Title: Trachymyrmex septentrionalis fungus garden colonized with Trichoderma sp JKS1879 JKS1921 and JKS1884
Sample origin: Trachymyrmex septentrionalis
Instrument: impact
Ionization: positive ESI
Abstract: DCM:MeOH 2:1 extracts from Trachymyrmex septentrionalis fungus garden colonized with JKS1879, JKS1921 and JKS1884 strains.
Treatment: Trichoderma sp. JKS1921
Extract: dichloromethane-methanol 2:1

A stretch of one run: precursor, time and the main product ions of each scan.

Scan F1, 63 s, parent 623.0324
331.954 13
393.971 24
413.976 15
415.973 13
455.987 21
475.993 26
477.987 38
540.005 100
558.017 35
623.032 96

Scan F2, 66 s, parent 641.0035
125.068 10
136.077 10
298.164 11
355.135 10
393.974 10
437.937 11
595.979 13
602.026 100
603.038 13
641.006 20

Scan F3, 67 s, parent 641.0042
331.237 9
437.066 12
452.261 11
465.108 11
467.194 9
518.010 9
602.028 100
603.013 23
603.047 24
641.007 12

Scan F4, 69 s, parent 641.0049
154.085 13
339.005 13
360.081 14
370.093 12
428.037 14
598.738 13
602.022 100
603.024 38
622.040 17
637.986 16

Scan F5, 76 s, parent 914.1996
136.071 5
291.163 8
292.157 10
293.173 100
294.175 19
295.153 8
295.201 6
380.060 6
622.017 8
644.031 11

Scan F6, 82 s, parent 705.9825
185.111 7
223.063 6
389.167 6
540.012 7
582.028 9
602.020 40
603.038 6
644.012 100
677.970 6
705.986 47

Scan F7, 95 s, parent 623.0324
393.970 19
413.975 11
415.972 11
455.987 16
475.994 19
477.990 32
540.006 92
541.008 10
558.017 27
623.032 100

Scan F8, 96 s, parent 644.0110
287.033 6
343.088 7
393.961 6
518.005 8
562.004 8
582.028 17
602.017 51
603.025 11
617.967 7
644.012 100

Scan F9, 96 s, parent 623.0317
393.971 20
413.977 14
415.972 13
455.988 18
475.994 22
477.988 38
540.006 99
541.007 10
558.017 32
623.033 100

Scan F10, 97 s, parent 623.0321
393.971 20
413.978 14
415.971 15
455.985 16
475.993 21
477.988 39
540.005 93
541.007 14
558.017 31
623.032 100

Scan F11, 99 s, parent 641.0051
205.961 9
310.984 10
372.947 10
538.008 10
582.011 22
583.023 8
602.026 100
603.023 16
605.036 10
641.010 30

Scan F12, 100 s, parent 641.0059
237.085 12
379.128 9
455.984 9
522.005 8
540.009 10
602.025 100
603.022 19
617.994 8
622.048 13
637.988 11

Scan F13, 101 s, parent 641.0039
101.996 5
132.997 4
335.112 5
441.163 4
517.999 6
538.009 6
602.025 100
603.026 7
604.093 5
641.003 18

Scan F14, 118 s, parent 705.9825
415.034 7
540.011 12
582.014 9
602.026 34
622.027 8
644.012 100
645.019 12
645.144 6
685.968 11
705.983 28

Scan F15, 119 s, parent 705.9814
375.109 7
501.981 7
582.025 7
602.019 39
622.025 9
644.009 100
645.018 24
657.981 7
685.967 8
705.973 30

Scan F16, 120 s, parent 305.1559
132.081 5
161.095 7
179.036 6
181.043 5
211.070 5
229.042 4
232.167 5
243.091 5
275.147 5
305.156 100

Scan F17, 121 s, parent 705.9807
382.024 6
455.983 6
478.976 6
582.009 7
602.029 25
603.022 10
643.947 9
644.009 100
645.014 13
705.981 34

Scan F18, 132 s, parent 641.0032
116.072 8
215.067 7
333.191 9
393.993 9
429.058 7
540.007 14
541.008 8
602.018 100
603.015 14
641.000 32

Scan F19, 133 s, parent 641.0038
153.068 14
289.077 12
318.100 12
477.997 15
520.258 11
539.989 14
582.011 19
602.023 100
603.028 38
641.000 18

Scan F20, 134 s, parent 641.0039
144.121 7
222.112 7
337.206 7
411.140 6
418.902 8
419.117 6
517.992 7
534.214 6
602.022 100
603.020 16

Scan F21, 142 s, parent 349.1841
178.064 6
190.067 8
220.134 6
230.046 7
233.128 6
261.132 14
269.093 6
273.035 6
275.115 8
349.183 100

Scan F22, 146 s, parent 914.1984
291.154 60
292.160 12
293.140 15
293.172 100
294.178 22
295.075 12
295.121 9
295.185 11
296.106 9
644.011 30

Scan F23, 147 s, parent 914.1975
291.159 40
292.111 6
292.161 8
293.095 5
293.171 100
294.172 12
295.073 21
295.187 6
644.010 33
720.240 5

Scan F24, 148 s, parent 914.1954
199.150 7
291.152 30
292.158 13
293.172 100
294.169 29
295.080 7
295.186 8
627.123 6
644.008 34
650.354 8

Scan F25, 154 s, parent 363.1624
136.077 8
140.071 10
171.081 7
188.094 7
205.099 7
220.097 10
301.070 7
305.158 38
306.166 6
363.161 100

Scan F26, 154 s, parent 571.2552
226.027 10
293.173 68
294.041 5
294.174 9
295.108 5
295.153 5
301.072 100
302.080 11
303.068 8
359.006 5

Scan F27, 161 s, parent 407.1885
133.074 4
164.106 6
205.041 4
231.088 4
251.099 4
295.123 4
349.184 27
351.186 5
364.195 4
407.188 100

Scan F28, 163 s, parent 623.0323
393.971 22
413.976 15
415.972 15
455.987 19
475.993 21
477.990 39
540.006 100
541.009 13
558.017 34
623.033 93

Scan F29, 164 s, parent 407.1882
136.080 6
143.079 3
185.098 4
187.046 3
231.089 6
239.132 3
314.989 3
349.181 27
350.183 9
407.189 100

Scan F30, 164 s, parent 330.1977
110.076 49
116.073 30
166.066 31
171.152 30
209.147 16
233.138 33
237.136 100
251.156 18
261.131 46
284.088 22

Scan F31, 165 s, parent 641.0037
143.081 10
293.172 19
310.177 11
323.144 17
330.087 10
602.021 100
603.031 10
619.972 10
622.033 10
640.999 22

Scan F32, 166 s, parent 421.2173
133.054 92
144.104 26
178.049 17
243.169 15
244.119 24
262.128 100
263.127 30
305.162 16
306.153 15
363.164 44

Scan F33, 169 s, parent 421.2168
98.102 10
130.087 11
133.052 54
144.106 34
216.130 11
243.173 7
244.122 34
249.072 10
262.129 100
293.169 7

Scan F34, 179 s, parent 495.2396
145.064 3
213.127 14
228.128 4
231.082 4
231.113 3
359.249 4
407.188 5
437.186 4
437.232 15
495.237 100

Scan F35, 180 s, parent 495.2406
125.103 4
144.107 4
190.075 4
201.119 4
208.097 5
213.122 11
419.220 4
437.232 34
438.254 4
495.238 100

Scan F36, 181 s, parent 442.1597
130.069 12
136.068 12
166.052 100
177.094 11
186.093 44
204.064 11
213.126 33
214.126 9
247.050 10
312.144 14

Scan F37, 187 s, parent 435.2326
133.053 100
144.106 26
155.083 6
201.129 7
234.113 18
257.187 8
258.134 31
276.144 65
277.153 9
278.146 9

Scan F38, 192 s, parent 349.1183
170.060 2
185.117 20
192.067 5
212.072 6
213.082 2
240.066 56
241.072 17
242.075 6
321.116 3
349.117 100

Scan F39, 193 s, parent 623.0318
331.953 11
393.970 23
413.978 16
415.973 16
455.987 20
475.992 24
477.990 37
540.006 100
558.017 33
623.032 96

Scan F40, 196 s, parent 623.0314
393.969 20
413.976 13
415.972 13
455.987 17
475.993 20
477.989 36
540.005 95
541.009 12
558.016 34
623.032 100

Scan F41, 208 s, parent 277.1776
99.992 13
115.061 8
117.074 8
120.084 8
159.086 9
166.059 10
178.052 33
234.114 15
259.169 10
277.178 100

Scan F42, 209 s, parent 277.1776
116.077 4
121.035 4
123.053 6
131.983 4
166.053 9
178.050 21
187.078 4
234.114 13
270.085 4
277.177 100

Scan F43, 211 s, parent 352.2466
100.118 28
114.132 79
120.084 19
132.086 16
175.122 12
185.106 12
192.103 100
193.107 12
233.165 23
302.217 9

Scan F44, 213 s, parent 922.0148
116.076 6
302.101 21
325.193 5
369.122 6
400.199 6
404.101 6
407.226 8
572.060 7
789.999 7
922.014 100

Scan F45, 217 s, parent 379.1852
149.133 5
166.054 8
178.053 17
204.061 6
220.061 13
220.099 100
221.100 13
222.076 11
232.061 8
234.113 28

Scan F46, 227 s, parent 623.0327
331.953 14
393.970 23
413.977 14
415.971 16
455.987 19
475.993 23
477.988 40
540.005 100
558.016 34
623.031 100

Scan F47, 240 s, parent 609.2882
213.112 7
235.108 9
283.107 6
369.178 12
409.240 8
415.181 10
512.240 33
513.242 11
607.292 9
609.287 100

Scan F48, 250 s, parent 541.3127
135.089 6
176.122 7
177.098 6
186.109 8
205.158 8
239.044 6
270.207 10
499.291 6
539.293 13
541.312 100

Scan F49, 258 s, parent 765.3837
166.053 13
249.087 24
263.139 43
277.082 100
278.085 13
281.144 7
362.164 8
390.162 40
391.166 10
503.246 9

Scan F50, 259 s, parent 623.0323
393.970 20
413.977 14
415.972 14
455.986 20
475.993 22
477.989 38
540.005 100
541.008 14
558.016 32
623.031 95

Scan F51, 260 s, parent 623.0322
331.954 12
393.970 24
413.977 14
415.973 13
455.987 21
475.994 25
477.990 37
540.007 100
558.017 32
623.033 89

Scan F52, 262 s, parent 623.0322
393.970 18
413.976 10
415.973 13
455.988 15
475.994 19
477.988 37
540.005 89
541.009 11
558.018 28
623.032 100

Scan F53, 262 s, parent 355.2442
109.073 10
123.122 7
135.086 6
139.075 6
183.127 6
211.052 9
257.058 16
263.128 8
353.230 100
355.243 34

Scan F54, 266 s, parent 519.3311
173.132 36
175.151 37
187.150 45
203.144 33
205.161 41
215.144 53
233.155 44
249.153 38
455.313 38
519.329 100

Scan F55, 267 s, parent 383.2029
119.086 8
153.062 11
154.055 8
161.056 11
207.104 9
209.080 18
210.085 52
295.116 100
296.118 11
381.264 16

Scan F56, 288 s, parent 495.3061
132.098 14
133.102 14
196.129 12
203.181 14
223.158 12
351.169 12
357.199 15
437.265 62
438.289 14
495.304 100

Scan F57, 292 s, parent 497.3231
109.107 5
121.107 3
150.140 3
171.119 5
173.140 4
219.134 3
233.157 3
261.185 3
495.322 3
497.322 100

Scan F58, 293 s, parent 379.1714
149.135 8
175.106 8
181.055 11
202.109 9
245.150 8
251.090 100
252.095 11
253.114 9
333.152 9
379.166 16

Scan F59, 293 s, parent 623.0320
331.953 12
393.970 22
413.976 13
415.971 14
455.987 23
475.992 23
477.989 43
540.005 100
558.016 35
623.031 87

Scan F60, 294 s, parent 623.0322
331.952 12
393.970 23
413.976 15
415.972 16
455.986 19
475.994 19
477.989 38
540.006 100
558.016 33
623.032 89

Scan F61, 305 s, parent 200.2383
131.053 11
132.027 5
140.146 5
145.068 18
145.108 8
153.085 6
155.063 9
173.101 13
188.047 5
200.239 100

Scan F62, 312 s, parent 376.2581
208.146 5
209.130 20
218.130 8
275.175 11
292.202 29
293.187 17
302.186 34
303.189 5
358.248 3
376.258 100

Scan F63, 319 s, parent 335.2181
120.094 15
121.105 8
131.089 8
134.096 7
144.100 8
161.103 8
162.134 8
219.052 9
333.203 100
335.218 70

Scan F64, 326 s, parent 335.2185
121.032 5
140.148 3
142.085 3
150.069 3
183.176 3
195.100 3
202.108 6
294.241 5
333.200 11
335.218 100

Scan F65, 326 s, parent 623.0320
393.971 22
413.976 14
415.971 14
455.986 20
475.994 25
477.989 39
540.007 100
541.008 13
558.018 33
623.032 99

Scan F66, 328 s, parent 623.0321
393.970 20
413.977 12
415.971 12
455.986 18
475.993 19
477.988 36
540.005 100
541.006 12
558.016 30
623.031 95

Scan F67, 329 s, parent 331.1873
95.091 15
107.090 7
195.141 8
205.077 7
215.063 7
227.057 11
233.067 8
247.081 8
329.228 7
331.185 100

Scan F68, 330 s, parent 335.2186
139.079 3
181.157 3
194.151 5
195.103 7
218.009 3
230.080 3
251.128 3
262.222 3
294.242 6
335.218 100

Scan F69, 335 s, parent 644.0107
205.167 3
279.232 3
331.187 100
332.190 23
333.203 24
334.202 8
335.217 28
336.220 5
388.227 3
644.013 4

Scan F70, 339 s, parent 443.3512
133.104 50
135.121 35
159.120 36
175.114 67
191.109 64
285.186 47
287.199 51
381.315 43
399.326 100
443.354 48

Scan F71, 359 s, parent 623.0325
331.953 11
393.969 20
413.975 13
455.987 19
475.993 22
477.987 42
540.003 98
541.008 14
558.014 35
623.031 100

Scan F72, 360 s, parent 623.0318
331.953 13
393.969 23
413.977 15
415.971 14
455.987 21
475.991 22
477.988 38
540.005 100
558.016 34
623.031 86

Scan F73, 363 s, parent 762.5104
184.074 18
185.075 2
319.224 6
320.218 1
464.275 1
465.293 3
466.293 1
467.311 1
531.815 1
762.510 100

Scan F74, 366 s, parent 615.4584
157.099 3
175.100 3
220.096 3
247.139 4
296.200 3
301.214 14
319.223 100
320.225 18
321.237 3
335.186 3

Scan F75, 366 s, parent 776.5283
184.071 3
319.225 6
479.271 2
479.307 2
481.297 4
481.340 2
483.312 6
631.410 2
774.508 1
776.529 100

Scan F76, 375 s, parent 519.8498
118.127 16
184.171 23
212.165 74
269.186 100
270.189 16
299.171 32
340.259 27
356.192 29
368.253 50
453.305 19

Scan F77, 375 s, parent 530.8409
118.127 37
129.106 10
184.171 43
212.165 93
213.169 12
231.208 12
269.186 100
270.188 14
340.258 23
368.253 40

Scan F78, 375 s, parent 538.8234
338.691 3
404.734 3
466.268 3
520.812 6
521.315 3
529.817 27
530.320 16
530.817 5
536.612 3
538.823 100

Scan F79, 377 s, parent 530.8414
118.127 16
129.106 18
184.172 60
212.165 100
213.167 16
269.188 68
270.188 12
317.208 21
340.258 21
368.259 24

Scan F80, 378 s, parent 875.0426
300.156 40
381.249 31
413.238 62
498.294 25
512.307 100
513.309 30
608.375 32
612.409 49
725.418 40
839.534 23

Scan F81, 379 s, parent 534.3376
133.089 5
144.080 1
166.092 1
177.114 3
188.106 1
221.141 1
363.162 2
531.342 2
532.343 1
534.337 100

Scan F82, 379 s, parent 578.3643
133.090 7
144.080 2
166.094 1
177.114 4
188.105 2
221.142 1
407.187 4
575.376 4
576.374 3
578.364 100

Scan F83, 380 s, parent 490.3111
133.089 5
144.081 1
166.093 1
177.114 3
319.136 4
320.140 1
481.262 1
487.313 2
487.803 1
490.311 100

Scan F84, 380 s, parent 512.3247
102.074 1
133.089 5
144.080 1
166.092 1
177.114 3
188.105 1
221.139 1
509.314 1
509.817 1
512.324 100

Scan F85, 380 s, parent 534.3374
133.090 5
144.080 1
166.092 1
177.114 2
188.106 1
269.185 1
363.160 2
531.341 2
531.830 1
534.338 100

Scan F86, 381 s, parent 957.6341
270.146 2
282.181 1
355.198 3
440.251 5
441.254 1
653.361 2
738.417 2
776.466 4
777.465 2
957.636 100

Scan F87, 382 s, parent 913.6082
133.090 1
913.609 100

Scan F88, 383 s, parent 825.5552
133.089 1
825.556 100

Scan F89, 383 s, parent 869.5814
133.090 1
296.199 1
300.154 1
355.208 1
381.250 1
413.239 1
498.286 1
869.582 100

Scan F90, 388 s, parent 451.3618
131.087 3
133.089 100
134.093 8
151.096 4
177.113 29
178.116 3
195.128 13
239.150 12
283.176 39
284.179 3

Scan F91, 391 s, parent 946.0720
355.197 17
440.249 32
653.363 24
738.416 37
739.417 14
755.466 100
756.470 42
757.474 11
769.483 13
851.501 11

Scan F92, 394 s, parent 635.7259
197.128 29
199.110 52
270.144 100
282.180 53
299.171 24
319.221 14
355.197 61
356.199 18
384.221 14
440.250 31

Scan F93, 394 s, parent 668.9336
212.165 35
269.186 88
299.170 28
340.259 36
356.191 16
368.254 100
369.256 24
384.225 16
453.306 56
469.275 21

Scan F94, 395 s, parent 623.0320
393.970 17
413.975 15
415.972 13
455.987 18
475.992 19
477.988 33
540.005 97
541.010 13
558.016 28
623.032 100

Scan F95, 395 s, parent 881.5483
184.076 80
296.195 43
300.155 56
381.245 41
413.239 69
454.263 44
498.288 44
512.306 100
612.407 43
725.415 45

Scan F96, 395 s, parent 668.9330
212.165 43
269.186 89
299.171 38
340.257 32
368.253 100
369.257 22
441.279 15
453.305 56
454.307 16
469.275 15

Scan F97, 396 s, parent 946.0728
282.180 14
341.182 23
426.234 15
724.398 22
738.414 13
752.433 18
768.497 66
769.487 100
770.485 37
837.483 26

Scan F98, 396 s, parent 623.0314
331.954 12
393.970 22
413.977 13
415.971 12
455.986 19
475.992 24
477.988 37
540.005 100
558.016 31
623.032 97

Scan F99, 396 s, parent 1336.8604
453.305 52
567.348 33
586.390 22
666.423 34
751.471 100
752.475 45
964.583 35
1049.637 61
1050.633 35
1219.764 33

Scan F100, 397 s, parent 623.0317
331.954 12
393.970 22
413.977 16
415.971 16
455.986 21
475.993 22
477.990 42
540.006 100
558.016 35
623.032 98
